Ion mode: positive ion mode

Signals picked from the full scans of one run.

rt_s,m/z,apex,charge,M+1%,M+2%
971,319.285,2.7e2,-,-,-
975,633.105,1.3e3,1,64,48
975,649.083,1.1e2,1,59,54
975,642.170,1.0e2,1,59,50
976,628.154,3.0e2,1,58,46
978,336.311,1.3e2,-,-,-
978,607.250,1.0e2,-,-,-
985,101.076,1.5e2,-,-,-
986,610.143,2.8e2,1,61,52
989,813.452,9.6e1,-,-,-
991,324.316,1.5e2,-,-,-
999,413.240,1.5e3,1,33,-
999,803.480,4.2e2,1,43,16
1000,391.264,5.3e2,1,32,-
1000,149.025,1.7e2,-,-,-
1001,393.277,3.1e2,1,31,-
1007,519.109,1.1e2,1,44,-
1008,536.127,1.8e3,1,56,43
1008,541.084,8.4e2,1,54,39
1008,550.147,1.4e2,1,55,46
1018,707.116,1.5e2,1,66,-
1018,957.477,1.9e2,1,72,-
1018,702.162,9.5e1,-,-,-
1019,250.169,4.3e2,-,-,-
1019,303.291,1.1e2,-,-,-
1019,341.370,9.6e1,-,-,-
1020,675.624,4.1e3,1,47,14
1020,338.859,1.7e3,-,-,-
1020,340.361,1.2e3,-,-,-
1020,340.014,9.6e2,-,-,-
1020,339.119,8.4e2,-,-,-
1020,321.298,8.0e2,-,-,-
1020,340.764,6.8e2,-,-,-
1020,406.304,5.6e2,1,26,9
1020,339.637,4.8e2,-,-,-
1020,341.285,3.3e2,-,-,-
1020,340.909,3.2e2,-,-,-
1020,341.142,3.0e2,-,-,-
1020,340.152,3.0e2,-,-,-
1020,228.190,2.3e2,1,25,-
1020,339.778,2.2e2,-,-,-
1020,322.306,2.2e2,1,21,-
1020,340.518,1.8e2,-,-,-
1020,339.497,1.8e2,-,-,-
1020,360.307,1.7e2,1,35,-
1020,697.605,1.6e2,1,71,-
1020,340.648,1.1e2,-,-,-
1020,341.660,1.1e2,-,-,-
1020,374.282,9.6e1,-,-,-
1020,338.285,2.7e3,-,-,-
1020,338.757,1.3e3,-,-,-
1020,266.162,2.3e2,1,14,-
1020,613.443,1.2e2,-,-,-
1020,374.287,9.1e1,-,-,-
1021,954.537,2.9e2,1,58,20
1021,313.320,9.1e1,-,-,-
1021,959.489,1.5e3,1,55,19
1021,312.312,4.3e2,-,-,-
1022,1027.480,9.8e1,1,60,-
1023,933.440,2.1e2,1,53,17
1023,853.396,1.1e2,1,47,-
1024,893.415,1.5e2,1,56,-
1025,566.525,9.0e1,-,-,-
1026,441.273,2.7e2,-,-,-
1026,419.293,1.6e2,1,39,-
1026,685.387,2.9e2,1,49,17
1027,750.468,2.5e2,1,47,-
1027,764.482,1.7e2,-,-,-
1027,763.466,1.6e2,-,-,-
1027,708.465,1.1e2,-,-,-
1027,663.409,9.2e1,-,-,-
1029,634.579,9.9e1,-,-,-
1031,608.566,1.1e2,-,-,-
1031,442.276,9.0e1,-,-,-
1031,226.948,9.4e1,-,-,-
1033,648.597,9.6e1,-,-,-
1033,622.577,9.1e1,-,-,-
1034,580.538,1.1e2,-,-,-
1036,594.554,9.9e1,1,55,-
1036,620.570,9.8e1,-,-,-
1037,580.540,9.7e1,-,-,-
1037,592.533,9.2e1,-,-,-
1039,226.950,1.0e2,-,-,-
1039,621.389,4.2e2,1,36,13
1040,594.549,9.6e1,-,-,-
1043,618.545,9.1e1,1,53,-
1045,636.592,9.2e1,-,-,-
1046,797.453,5.7e3,1,47,14
1046,792.498,6.3e2,1,58,17
1046,865.435,3.5e2,1,47,18
1046,821.474,3.3e2,1,50,23
1046,1571.896,1.4e2,-,-,-
1046,904.447,1.3e2,-,-,-
1046,833.406,1.2e2,1,40,-
1046,813.426,1.0e2,1,59,-
1046,622.587,9.1e1,-,-,-
1047,771.405,6.4e2,1,38,15
1047,731.377,4.1e2,1,47,16
1047,691.355,3.4e2,1,38,13
1047,753.345,2.2e2,1,37,-
1047,822.474,1.6e2,1,47,-
1047,620.565,9.9e1,-,-,-
1047,1021.561,1.5e2,1,77,-
1047,608.572,9.1e1,-,-,-
1050,608.564,1.1e2,-,-,-
1052,648.597,9.0e1,-,-,-
1053,622.582,9.8e1,-,-,-
1053,606.550,1.0e2,-,-,-
1055,781.127,2.0e2,-,-,-
1055,782.128,1.7e2,-,-,-
1055,783.124,1.4e2,1,55,25
1056,467.073,7.7e2,1,44,35
1056,146.983,1.4e2,-,-,-
1059,265.954,1.1e2,-,-,-
1060,634.832,1.6e2,-,-,-
1060,838.774,1.4e2,-,-,-
1061,226.947,3.3e2,-,-,-
1061,770.792,1.6e2,1,21,-
1061,974.723,1.0e2,-,-,-
1061,430.889,2.7e2,-,-,-
1061,702.810,1.8e2,-,-,-
1061,566.852,1.7e2,1,10,-
1061,362.909,1.6e2,-,-,-
1062,158.965,1.7e2,-,-,-
1063,906.751,1.1e2,1,22,-
1064,498.870,1.6e2,-,-,-
1065,608.562,9.9e1,-,-,-
1068,606.555,9.0e1,-,-,-
1068,144.983,3.1e2,-,-,-
1069,490.787,5.6e2,-,-,-
1069,449.763,3.0e2,-,-,-
1069,959.490,1.2e2,-,-,-
1069,149.954,2.2e2,-,-,-
1069,299.876,1.7e2,-,-,-
1069,151.952,1.5e2,-,-,-
1070,223.983,1.5e2,-,-,-
1070,115.970,1.1e2,-,-,-
1070,303.873,1.0e2,-,-,-
1070,284.899,9.3e1,-,-,-
1070,182.965,2.5e2,-,-,-
1070,243.878,1.9e2,-,-,-
1072,282.904,1.1e2,-,-,-
1073,241.876,5.3e2,1,24,-
1073,113.968,2.5e2,-,-,-
1073,213.887,9.3e1,-,-,-
1073,258.879,1.7e2,-,-,-
1075,128.955,1.8e2,-,-,-
1075,158.961,4.3e2,-,-,-
1076,110.022,2.0e2,-,-,-
1076,186.955,1.5e2,-,-,-
1077,182.982,1.9e2,-,-,-
1077,258.876,1.4e2,-,-,-
1078,111.982,1.2e2,-,-,-
1078,130.969,2.6e2,-,-,-
1079,154.990,1.7e2,-,-,-
1083,258.877,1.1e2,-,-,-
1084,113.965,6.0e2,1,12,-
1085,111.976,9.3e1,-,-,-
1090,246.855,1.3e2,-,-,-
1094,141.958,6.0e2,-,-,-
